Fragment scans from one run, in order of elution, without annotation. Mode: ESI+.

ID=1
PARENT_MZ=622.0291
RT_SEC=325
No.	mz	I(rel)
1	622.030	100
2	558.047	13
3	531.602	12
4	415.978	11
5	227.935	11
6	288.937	11
7	267.940	10
8	206.047	10
9	540.006	10
10	289.086	9
11	348.122	8
12	172.965	8
13	306.902	8
14	488.215	8

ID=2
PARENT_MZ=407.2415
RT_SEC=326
No.	mz	I(rel)
1	407.243	100
2	178.962	6
3	271.114	6
4	365.181	5
5	292.110	5
6	110.103	5
7	375.107	5
8	325.153	4
9	405.243	4
10	313.027	4
11	369.158	4
12	403.868	4
13	286.090	4
14	296.929	4

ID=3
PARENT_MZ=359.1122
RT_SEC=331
No.	mz	I(rel)
1	359.115	100
2	298.084	35
3	343.082	14
4	344.087	12
5	326.072	10
6	162.066	10
7	299.083	9
8	327.081	8
9	309.174	7
10	310.047	7
11	225.055	6
12	153.021	4
13	119.037	4
14	199.944	4

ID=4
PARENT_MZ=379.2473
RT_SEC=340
No.	mz	I(rel)
1	379.246	100
2	377.112	38
3	258.041	15
4	186.064	11
5	321.127	11
6	273.069	10
7	272.061	9
8	223.139	8
9	287.828	8
10	291.060	8
11	316.062	8
12	165.055	8
13	203.067	8
14	278.217	8

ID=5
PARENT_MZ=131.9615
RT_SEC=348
No.	mz	I(rel)
1	121.965	100
2	131.962	32
3	123.968	12
4	103.959	8
5	122.963	5

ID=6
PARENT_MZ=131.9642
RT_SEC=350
No.	mz	I(rel)
1	121.966	100
2	113.960	13
3	128.023	11
4	131.962	11
5	109.032	10
6	103.945	8
7	115.051	8
8	107.936	8
9	122.973	7
10	125.950	6
11	117.938	5
12	123.963	5

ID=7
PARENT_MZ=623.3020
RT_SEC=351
No.	mz	I(rel)
1	323.146	100
2	324.149	8
3	325.147	5

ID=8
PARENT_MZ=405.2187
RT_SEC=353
No.	mz	I(rel)
1	199.030	100
2	320.028	100
3	173.119	87
4	351.039	82
5	379.986	82
6	260.933	74
7	330.828	71
8	309.166	68
9	367.184	68
10	264.098	66
11	85.040	61
12	322.904	61
13	303.067	58
14	393.772	58

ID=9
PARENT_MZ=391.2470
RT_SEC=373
No.	mz	I(rel)
1	391.244	100
2	359.076	13
3	389.117	12
4	389.210	6
5	159.008	6
6	306.892	5
7	176.046	4
8	247.168	4
9	261.065	4
10	321.165	4
11	332.065	4
12	303.051	4
13	341.047	3
14	356.084	3

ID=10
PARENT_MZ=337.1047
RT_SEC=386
No.	mz	I(rel)
1	337.107	100
2	200.860	17
3	313.212	14
4	318.175	14
5	217.143	12
6	240.913	11
7	315.867	11
8	270.867	10
9	93.068	8
10	201.885	8
11	194.868	7
12	252.847	7
13	228.874	6
14	277.182	5

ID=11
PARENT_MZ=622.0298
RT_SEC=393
No.	mz	I(rel)
1	622.025	100
2	570.531	11
3	591.277	11
4	333.936	11
5	243.937	11
6	374.831	11
7	221.935	10
8	462.361	10
9	412.148	10
10	267.935	9
11	232.925	9
12	540.009	9
13	228.968	9
14	287.186	9

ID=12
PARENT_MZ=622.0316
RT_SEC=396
No.	mz	I(rel)
1	622.030	100
2	267.945	20
3	500.018	17
4	272.939	15
5	274.939	14
6	391.973	14
7	393.034	14
8	549.022	14
9	339.179	13
10	606.295	12
11	272.120	12
12	281.201	12
13	289.124	12
14	371.979	12

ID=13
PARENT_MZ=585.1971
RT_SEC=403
No.	mz	I(rel)
1	539.195	100
2	585.199	69
3	540.197	43
4	495.156	24
5	558.203	24
6	559.201	24
7	557.203	20
8	541.195	19
9	350.019	16
10	345.146	15
11	540.487	14
12	524.230	14
13	450.683	13
14	497.400	13

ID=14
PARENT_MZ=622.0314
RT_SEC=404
No.	mz	I(rel)
1	622.028	100
2	619.388	15
3	245.934	13
4	247.930	9
5	251.926	8
6	539.995	8
7	292.935	8
8	395.953	8
9	441.448	8
10	213.093	8
11	442.192	8
12	215.000	7
13	311.087	7
14	568.150	7

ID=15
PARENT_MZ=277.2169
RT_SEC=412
No.	mz	I(rel)
1	277.219	100
2	107.083	13
3	79.052	12
4	133.095	8
5	259.796	8
6	121.098	8
7	191.989	8
8	253.806	7
9	254.989	7
10	98.108	7
11	189.141	7
12	229.108	7
13	199.077	6
14	83.046	6

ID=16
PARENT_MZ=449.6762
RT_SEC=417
No.	mz	I(rel)
1	449.676	100
2	130.048	19
3	84.044	10
4	243.045	7
5	441.661	6
6	441.171	4
7	266.120	3
8	412.164	3
9	252.098	3
10	420.165	3
11	447.156	3
12	282.104	2
13	433.664	2
14	76.038	2

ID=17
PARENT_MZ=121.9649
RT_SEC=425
No.	mz	I(rel)
1	121.965	100
2	105.036	5
3	103.958	4
4	84.923	4
5	108.936	3

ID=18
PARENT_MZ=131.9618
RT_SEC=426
No.	mz	I(rel)
1	121.966	100

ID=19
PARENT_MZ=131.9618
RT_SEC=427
No.	mz	I(rel)
1	121.964	100
2	131.961	29
3	98.941	5
4	115.086	5

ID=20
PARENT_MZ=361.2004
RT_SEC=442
No.	mz	I(rel)
1	361.197	100
2	117.997	12
3	305.140	11
4	302.141	10
5	282.021	10
6	324.833	9
7	343.143	8
8	359.181	8
9	234.873	8
10	300.123	7
11	252.881	7
12	304.096	7
13	131.963	7
14	202.990	7

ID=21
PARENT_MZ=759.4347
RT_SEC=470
No.	mz	I(rel)
1	759.429	100
2	465.209	18
3	535.277	16
4	145.099	9
5	756.416	9
6	420.273	8
7	135.115	7
8	301.084	7
9	334.108	6
10	591.253	6
11	370.851	6
12	537.297	6
13	213.125	6
14	357.232	6

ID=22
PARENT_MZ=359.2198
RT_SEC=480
No.	mz	I(rel)
1	359.221	100
2	332.707	17
3	175.096	15
4	277.218	14
5	199.152	13
6	270.891	12
7	119.085	11
8	158.986	9
9	276.210	9
10	141.963	8
11	265.082	8
12	326.135	8
13	339.269	8
14	188.114	8

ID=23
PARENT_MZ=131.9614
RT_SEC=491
No.	mz	I(rel)
1	121.966	100
2	131.962	34
3	123.966	20
4	117.940	10
5	107.942	5
6	105.939	4
7	122.968	4

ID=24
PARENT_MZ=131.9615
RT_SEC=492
No.	mz	I(rel)
1	121.965	100
2	131.961	30
3	123.965	19
4	122.967	10
5	113.964	9
6	120.016	6
7	103.956	5

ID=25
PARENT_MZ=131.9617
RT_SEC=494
No.	mz	I(rel)
1	121.965	100
2	123.964	11
3	131.959	10
4	107.940	8
5	122.969	7
6	87.958	5
7	109.938	4

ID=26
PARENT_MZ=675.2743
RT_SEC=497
No.	mz	I(rel)
1	369.102	100
2	371.101	38
3	370.106	26
4	372.106	8

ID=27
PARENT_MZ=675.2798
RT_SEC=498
No.	mz	I(rel)
1	369.103	100
2	371.100	50
3	370.108	12
4	226.988	10
5	307.186	10
6	398.109	8
7	468.543	8
8	481.080	8
9	675.270	8
10	472.771	8
11	582.475	8
12	109.068	8
13	372.099	7
14	462.557	7

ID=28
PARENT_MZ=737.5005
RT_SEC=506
No.	mz	I(rel)
1	737.506	100
2	735.453	5
3	590.451	4
4	117.064	4
5	337.269	3
6	528.598	3
7	516.779	3
8	183.059	3
9	617.609	3
10	116.046	3
11	281.158	3
12	334.258	3
13	441.076	3
14	545.219	3

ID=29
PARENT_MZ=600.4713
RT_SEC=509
No.	mz	I(rel)
1	600.474	100
2	583.438	51
3	133.088	32
4	89.060	14
5	147.114	11
6	238.046	10
7	335.164	10
8	317.203	10
9	352.872	10
10	133.012	9
11	459.994	9
12	455.528	9
13	197.026	8
14	350.118	8

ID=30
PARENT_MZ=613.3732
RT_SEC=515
No.	mz	I(rel)
1	613.372	100
2	333.198	12
3	389.232	4
4	483.249	4
5	582.253	4
6	138.090	3
7	284.993	3
8	353.102	3
9	463.680	3
10	339.923	3
11	117.070	3
12	323.221	3
13	254.194	3
14	350.243	3

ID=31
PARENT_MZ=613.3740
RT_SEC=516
No.	mz	I(rel)
1	613.374	100
2	247.135	12
3	123.115	6
4	515.179	6
5	537.176	5
6	207.138	5
7	214.155	5
8	339.201	5
9	294.985	4
10	551.249	4
11	192.114	4
12	359.930	4
13	409.208	4
14	303.158	4

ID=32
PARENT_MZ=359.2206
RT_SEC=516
No.	mz	I(rel)
1	359.220	100
2	113.132	2
3	357.415	2
4	235.876	2
5	342.309	2
6	209.008	2
7	335.909	2
8	337.136	2
9	251.097	2
10	302.154	2
11	280.239	2
12	288.862	2
13	310.102	2
14	321.716	1

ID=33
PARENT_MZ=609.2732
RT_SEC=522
No.	mz	I(rel)
1	609.272	100
2	522.219	9
3	460.227	6
4	519.245	6
5	521.249	6
6	592.261	6
7	550.261	6
8	591.275	6
9	287.092	6
10	458.212	5
11	517.967	5
12	493.232	5
13	359.131	4
14	189.082	4

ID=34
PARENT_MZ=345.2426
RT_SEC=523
No.	mz	I(rel)
1	345.241	100
2	148.035	22
3	300.867	16
4	343.179	14
5	212.152	13
6	297.909	12
7	323.898	12
8	79.057	11
9	307.048	11
10	323.878	11
11	343.123	11
12	321.011	10
13	163.075	10
14	137.058	9

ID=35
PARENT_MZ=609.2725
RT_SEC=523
No.	mz	I(rel)
1	609.271	100
2	503.255	13
3	591.267	13
4	447.223	13
5	477.232	13
6	459.213	12
7	149.137	12
8	420.202	12
9	463.242	12
10	446.213	12
11	89.058	11
12	491.220	11
13	463.207	10
14	411.071	10

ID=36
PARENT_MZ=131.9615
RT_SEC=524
No.	mz	I(rel)
1	121.966	100
2	131.960	17
3	123.965	7
4	89.937	4

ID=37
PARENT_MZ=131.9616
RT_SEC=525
No.	mz	I(rel)
1	121.965	100
2	131.962	15
3	123.958	7
4	122.965	6
5	80.930	4
6	103.957	4

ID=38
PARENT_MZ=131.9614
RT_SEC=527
No.	mz	I(rel)
1	121.966	100
2	131.963	37
3	123.966	19
4	103.951	6
5	119.935	5
6	90.905	5
7	83.045	5

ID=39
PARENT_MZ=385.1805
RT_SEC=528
No.	mz	I(rel)
1	367.170	100
2	385.180	36
3	369.171	27
4	368.170	27
5	370.174	10
6	297.092	9
7	205.031	8
8	295.131	7
9	299.110	7
10	322.132	6
11	241.138	5
12	227.071	5
13	293.137	5
14	145.003	5

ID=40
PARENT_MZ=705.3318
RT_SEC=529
No.	mz	I(rel)
1	608.263	100
2	609.264	30
3	475.216	17
4	535.233	12
5	610.265	10
6	447.218	8
7	536.240	7
8	476.219	6
9	433.212	4

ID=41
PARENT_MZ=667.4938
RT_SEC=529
No.	mz	I(rel)
1	345.241	100
2	346.244	25
3	664.407	12
4	589.081	7
5	621.240	7
6	395.064	7
7	179.027	6
8	631.187	6
9	562.188	6
10	296.105	6
11	575.755	6
12	649.269	6
13	403.287	6
14	132.089	6

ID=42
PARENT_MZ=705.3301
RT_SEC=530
No.	mz	I(rel)
1	608.264	100
2	609.268	48
3	475.210	20
4	535.232	14
5	610.264	12
6	447.213	11
7	476.214	8
8	536.242	7
9	549.249	6
10	431.191	6
11	580.269	6

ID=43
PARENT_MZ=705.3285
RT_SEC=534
No.	mz	I(rel)
1	608.265	100
2	609.266	37
3	475.213	21
4	535.238	21
5	447.222	12
6	610.271	10
7	607.262	6
8	565.265	5
9	476.225	5
10	536.234	5
11	548.234	5
12	705.327	4

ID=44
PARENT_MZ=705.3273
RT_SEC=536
No.	mz	I(rel)
1	608.261	100
2	609.271	20
3	447.224	19
4	535.235	13
5	432.196	10
6	475.206	9
7	390.176	8
8	610.268	7
9	536.229	6
10	460.193	6
11	593.246	6
12	353.891	6
13	477.222	6
14	590.673	6

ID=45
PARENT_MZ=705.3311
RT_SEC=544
No.	mz	I(rel)
1	608.261	100
2	609.269	38
3	535.233	21
4	475.209	15
5	610.276	13
6	447.215	13
7	476.217	10
8	433.200	8
9	503.200	8
10	536.245	7
11	417.180	6
12	702.455	5
13	251.122	5
14	342.171	5

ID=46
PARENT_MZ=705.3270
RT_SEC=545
No.	mz	I(rel)
1	608.261	100
2	609.267	45
3	535.234	16
4	536.249	14
5	610.263	13
6	475.204	11
7	448.232	10
8	447.216	9
9	607.274	9
10	225.137	7
11	476.211	6
12	419.180	6
13	276.163	6
14	549.249	6

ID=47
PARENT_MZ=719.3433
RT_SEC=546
No.	mz	I(rel)
1	622.278	100
2	623.283	38
3	549.246	14
4	624.294	13
5	475.217	12
6	550.249	12
7	476.218	11
8	630.393	11
9	621.241	10
10	548.247	9
11	521.273	9
12	373.119	8
13	264.945	8
14	464.215	7

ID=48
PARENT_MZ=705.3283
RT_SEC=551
No.	mz	I(rel)
1	608.263	100
2	609.265	29
3	535.241	23
4	549.248	15
5	701.467	10
6	475.214	10
7	702.454	6
8	447.229	5
9	477.222	5
10	145.100	5
11	418.189	5
12	448.233	5
13	521.253	5
14	549.294	5

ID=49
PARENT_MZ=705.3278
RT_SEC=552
No.	mz	I(rel)
1	608.266	100
2	609.272	25
3	475.210	12
4	535.238	10
5	549.257	8
6	447.219	8
7	607.262	8
8	536.237	8
9	476.227	8
10	504.217	6
11	610.276	5
12	521.611	5
13	313.265	4
14	503.216	4

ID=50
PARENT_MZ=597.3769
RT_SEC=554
No.	mz	I(rel)
1	597.379	100
2	317.240	13
3	516.570	12
4	513.740	11
5	202.033	11
6	383.218	10
7	390.437	9
8	201.131	8
9	303.086	8
10	165.059	8
11	344.187	7
12	178.990	7
13	206.076	7
14	300.081	7

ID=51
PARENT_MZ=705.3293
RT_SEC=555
No.	mz	I(rel)
1	608.261	100
2	609.267	21
3	475.213	16
4	535.236	12
5	447.218	11
6	476.215	8
7	536.235	8
8	607.247	6
9	610.270	6
10	477.237	5

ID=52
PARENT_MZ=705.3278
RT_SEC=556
No.	mz	I(rel)
1	608.262	100
2	609.262	29
3	535.237	21
4	475.213	19
5	476.222	7
6	521.234	5
7	503.213	5
8	549.250	5
9	610.272	5
10	447.217	5
11	607.247	4
12	536.235	4

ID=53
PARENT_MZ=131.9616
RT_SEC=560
No.	mz	I(rel)
1	121.966	100
2	131.961	20
3	123.963	8
4	121.941	6

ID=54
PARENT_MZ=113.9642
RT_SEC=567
No.	mz	I(rel)
1	91.001	100
2	103.006	19
3	113.964	19
4	93.001	18
5	99.025	15
6	92.002	13
7	102.007	13
8	101.003	10
9	89.951	9

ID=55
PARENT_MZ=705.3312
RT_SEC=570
No.	mz	I(rel)
1	608.270	100
2	609.270	34
3	475.219	34
4	607.257	18
5	535.228	13
6	448.222	11
7	537.236	11
8	447.217	10
9	476.252	10
10	549.233	9
11	536.246	8
12	330.108	8
13	522.212	8
14	548.266	8

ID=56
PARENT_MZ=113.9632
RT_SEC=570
No.	mz	I(rel)
1	91.001	100
2	81.994	44
3	104.007	36
4	90.944	31
5	113.963	27
6	92.000	24
7	108.961	23
8	103.010	22
9	107.940	20
10	102.937	18
11	104.032	15

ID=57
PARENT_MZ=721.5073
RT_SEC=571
No.	mz	I(rel)
1	721.510	100
2	541.391	12
3	327.287	9
4	539.205	7
5	622.268	7
6	90.064	7
7	119.083	6
8	550.504	6
9	326.010	6
10	485.068	6
11	505.279	6
12	282.180	6
13	339.140	6
14	260.170	5

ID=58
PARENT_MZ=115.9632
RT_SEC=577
No.	mz	I(rel)
1	91.998	100
2	92.999	42
3	104.005	25
4	115.961	12

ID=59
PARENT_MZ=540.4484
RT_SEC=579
No.	mz	I(rel)
1	523.419	100
2	540.452	54
3	133.084	34
4	89.058	21
5	241.884	16
6	388.917	15
7	300.801	11
8	300.891	11
9	462.849	11
10	244.986	10
11	286.265	10
12	481.489	10
13	323.897	10
14	343.155	10

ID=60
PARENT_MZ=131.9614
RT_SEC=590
No.	mz	I(rel)
1	121.966	100
2	131.959	22
3	123.966	5

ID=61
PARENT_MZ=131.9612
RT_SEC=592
No.	mz	I(rel)
1	121.966	100
2	131.961	21

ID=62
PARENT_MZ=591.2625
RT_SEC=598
No.	mz	I(rel)
1	591.260	100
2	533.252	33
3	461.228	26
4	474.242	25
5	460.218	22
6	431.188	18
7	505.230	18
8	487.251	17
9	534.260	16
10	444.234	13
11	445.203	13
12	459.214	13
13	488.252	12
14	446.207	12

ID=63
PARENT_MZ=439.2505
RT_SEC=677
No.	mz	I(rel)
1	439.249	100
2	309.150	6
3	351.310	5
4	356.198	5
5	123.032	5
6	313.279	5
7	173.003	4
8	177.037	4
9	345.309	4
10	223.138	4
11	269.977	4
12	362.024	4
13	233.187	4
14	182.962	4

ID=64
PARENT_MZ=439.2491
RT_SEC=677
No.	mz	I(rel)
1	439.247	100
2	385.064	15
3	208.983	9
4	387.239	9
5	216.000	8
6	145.095	6
7	409.162	6
8	262.927	6
9	373.237	6
10	245.923	6
11	410.245	6
12	268.988	5
13	437.135	5

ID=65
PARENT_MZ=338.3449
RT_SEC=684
No.	mz	I(rel)
1	338.343	100
2	207.132	13
3	181.155	12
4	107.089	9
5	121.114	9
6	212.868	8
7	198.195	8
8	282.095	8
9	322.279	6
10	290.994	6
11	293.875	5
12	177.166	5

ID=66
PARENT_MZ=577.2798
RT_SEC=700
No.	mz	I(rel)
1	577.278	100
2	549.289	41
3	503.245	33
4	550.291	18
5	504.247	14
6	461.204	12
7	421.240	11
8	521.270	11
9	476.221	11
10	462.196	10
11	97.995	9
12	420.229	8
13	405.204	7
14	459.217	7

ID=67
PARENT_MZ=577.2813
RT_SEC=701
No.	mz	I(rel)
1	577.283	100
2	549.278	54
3	550.288	33
4	503.242	29
5	504.240	21
6	477.269	11
7	488.230	11
8	406.219	10
9	445.200	10
10	421.234	9
11	488.173	8
12	372.158	8
13	263.089	7
14	281.130	7

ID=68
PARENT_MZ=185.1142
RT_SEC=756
No.	mz	I(rel)
1	185.115	100
2	143.960	17
3	162.993	17
4	145.956	10
5	163.989	10
6	124.034	9
7	181.978	9
8	156.116	8
9	177.074	7
10	144.919	6
11	158.956	6
12	179.966	6
13	173.974	5
14	172.990	4

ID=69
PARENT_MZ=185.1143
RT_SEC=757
No.	mz	I(rel)
1	185.115	100
2	161.966	12
3	93.066	8
4	165.114	8
5	144.961	8
6	150.064	8
7	179.971	7
8	114.954	5
9	162.988	5
10	125.971	4

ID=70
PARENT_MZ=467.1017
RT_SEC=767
No.	mz	I(rel)
1	467.100	100
2	447.119	4
3	409.149	3
4	447.525	3
5	462.988	2
6	168.035	2
7	374.811	2
8	169.051	2
9	217.955	2
10	285.172	2
11	289.831	2
12	206.901	2
13	259.241	2
14	302.076	2

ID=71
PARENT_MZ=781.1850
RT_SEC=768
No.	mz	I(rel)
1	781.185	100
2	371.102	18
3	779.490	14
4	223.064	10
5	226.046	10
6	445.117	7
7	653.486	7
8	778.457	7
9	359.040	7
10	505.108	7
11	447.125	6
12	283.113	6
13	355.076	5
14	384.972	5

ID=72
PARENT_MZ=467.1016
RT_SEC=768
No.	mz	I(rel)
1	467.104	100
2	361.023	19
3	323.149	10
4	386.905	10
5	139.075	10
6	204.017	10
7	148.038	9
8	152.962	9
9	295.902	8
10	290.030	7
11	345.000	7
12	235.098	7
13	337.144	7
14	340.874	7

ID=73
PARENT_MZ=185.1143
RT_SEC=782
No.	mz	I(rel)
1	185.115	100
2	161.970	17
3	116.973	13
4	172.973	11
5	102.942	9
6	118.968	9
7	114.956	8
8	144.984	8
9	162.987	7
10	140.998	7
11	148.960	7
12	143.958	6
13	127.972	5
14	162.971	5

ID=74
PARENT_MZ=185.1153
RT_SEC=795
No.	mz	I(rel)
1	185.116	100
2	143.960	17
3	162.986	12
4	161.970	12
5	163.993	11
6	172.992	10
7	132.964	9
8	114.955	8
9	148.969	8
10	131.961	8
11	125.094	7
12	149.966	7
13	179.976	7
14	114.050	7

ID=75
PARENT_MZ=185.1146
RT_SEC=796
No.	mz	I(rel)
1	185.117	100
2	179.980	27
3	163.987	21
4	161.969	18
5	143.960	12
6	172.986	11
7	130.083	9
8	171.981	9
9	115.886	9
10	142.989	9
11	145.955	8
12	115.965	7
13	122.962	7
14	132.952	7

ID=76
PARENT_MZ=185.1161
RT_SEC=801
No.	mz	I(rel)
1	185.115	100
2	161.970	29
3	163.986	16
4	117.979	13
5	139.081	13
6	162.994	11
7	74.945	11
8	133.972	10
9	98.037	9
10	179.988	8
11	114.958	8
12	158.959	8
13	106.037	8
14	143.950	7

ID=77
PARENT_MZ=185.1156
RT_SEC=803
No.	mz	I(rel)
1	185.115	100
2	161.970	18
3	114.952	16
4	145.965	9
5	74.934	8
6	143.955	8
7	125.034	7
8	136.973	7
9	162.994	6
10	116.950	6
11	145.916	5
12	119.976	5
13	117.984	4
14	132.968	3

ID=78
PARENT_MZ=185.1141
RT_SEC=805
No.	mz	I(rel)
1	185.114	100
2	143.959	29
3	148.959	20
4	161.971	19
5	163.983	16
6	179.980	15
7	162.994	13
8	130.067	11
9	144.982	10
10	164.008	10
11	172.042	8
12	119.975	8
13	132.974	8
14	134.963	7

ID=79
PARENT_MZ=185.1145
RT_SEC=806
No.	mz	I(rel)
1	185.116	100
2	163.985	26
3	117.977	17
4	162.990	17
5	116.977	10
6	114.953	9
7	115.963	6
8	142.991	6
9	133.976	6
10	139.986	6
11	157.973	6
12	166.126	6
13	143.956	5
14	161.970	4

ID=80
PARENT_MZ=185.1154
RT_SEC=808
No.	mz	I(rel)
1	185.114	100
2	163.989	23
3	161.969	20
4	143.956	17
5	109.104	11
6	116.966	10
7	115.965	8
8	132.967	7
9	87.978	6
10	114.956	6
11	162.993	6
12	141.097	6
13	165.964	6

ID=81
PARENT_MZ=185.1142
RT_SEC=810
No.	mz	I(rel)
1	185.114	100
2	161.968	45
3	114.956	27
4	162.994	16
5	163.966	14
6	164.992	11
7	133.976	10
8	135.965	10
9	163.991	10
10	173.983	9
11	160.981	9
12	116.947	9
13	115.962	8
14	179.980	8

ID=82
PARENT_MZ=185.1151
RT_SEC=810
No.	mz	I(rel)
1	185.114	100
2	132.965	15
3	143.957	15
4	161.969	14
5	179.985	13
6	150.957	11
7	177.076	11
8	117.959	10
9	173.034	10
10	114.956	10
11	121.964	8
12	117.981	8
13	122.960	7
14	123.964	7

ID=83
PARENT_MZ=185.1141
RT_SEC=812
No.	mz	I(rel)
1	185.114	100
2	162.990	32
3	163.988	31
4	161.970	18
5	143.959	13
6	168.068	11
7	179.987	11
8	172.987	9
9	82.944	8
10	115.962	7
11	119.955	6
12	171.979	6
13	180.974	6
14	117.978	6

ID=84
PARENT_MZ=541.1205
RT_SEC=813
No.	mz	I(rel)
1	541.119	100
2	301.055	17
3	538.168	10
4	300.064	9
5	505.103	8
6	299.063	7
7	521.133	6
8	167.052	5
9	346.986	5
10	539.168	4
11	286.036	4
12	282.273	4
13	359.029	4
14	361.042	4

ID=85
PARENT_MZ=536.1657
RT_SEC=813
No.	mz	I(rel)
1	299.063	100
2	536.164	67
3	519.139	59
4	503.112	50
5	415.036	30
6	504.110	28
7	520.137	27
8	300.065	23
9	301.059	22
10	521.139	20
11	149.043	18
12	505.108	18
13	281.051	17
14	167.055	15

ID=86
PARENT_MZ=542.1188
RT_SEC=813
No.	mz	I(rel)
1	542.122	100
2	301.063	8
3	522.143	8
4	506.099	7
5	539.180	5
6	80.948	4
7	419.049	4
8	507.096	4
9	147.069	4
10	150.046	4
11	302.069	4
12	540.608	4
13	167.052	3
14	204.947	3

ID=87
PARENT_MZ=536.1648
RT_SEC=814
No.	mz	I(rel)
1	299.062	100
2	503.106	63
3	519.138	39
4	536.163	33
5	281.051	24
6	149.044	23
7	415.038	22
8	505.106	18
9	521.141	17
10	300.064	16
11	167.055	16
12	504.103	15
13	301.056	14
14	520.137	13

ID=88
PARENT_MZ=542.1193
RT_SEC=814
No.	mz	I(rel)
1	542.124	100
2	522.133	11
3	302.061	9
4	149.050	6
5	523.132	6
6	301.059	6
7	359.004	6
8	150.046	5
9	299.072	5
10	419.030	5
11	539.163	4
12	253.139	4
13	337.910	4
14	213.142	4

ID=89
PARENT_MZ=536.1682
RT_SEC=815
No.	mz	I(rel)
1	299.061	100
2	536.167	84
3	503.109	75
4	519.141	47
5	505.110	31
6	300.064	27
7	520.142	26
8	521.134	23
9	281.051	22
10	344.976	22
11	149.044	20
12	504.107	17
13	415.042	15
14	167.057	14

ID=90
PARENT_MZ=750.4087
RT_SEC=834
No.	mz	I(rel)
1	709.380	100
2	710.389	58
3	711.385	45
4	693.352	18
5	695.355	15
6	712.385	12
7	655.326	7
8	694.358	6
9	449.149	5
10	653.327	5
11	299.024	5
12	637.281	5
13	696.344	5
14	219.096	4

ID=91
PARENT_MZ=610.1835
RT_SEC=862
No.	mz	I(rel)
1	610.183	100
2	355.070	63
3	356.068	39
4	299.063	29
5	239.093	24
6	357.067	21
7	285.009	18
8	578.128	10
9	577.129	7
10	415.036	7
11	281.050	7
12	267.001	7
13	300.062	7
14	147.068	6

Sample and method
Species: Citrus sinensis
Instrument: maXis 4G
Study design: Leaf metabolomics of Valencia orange and Citron plants in relation to huanglongbing (HLB, citrus greening) infection. Healthy, symptomatic and asymptomatic infected leaves are compared in ethanol extracts.
Run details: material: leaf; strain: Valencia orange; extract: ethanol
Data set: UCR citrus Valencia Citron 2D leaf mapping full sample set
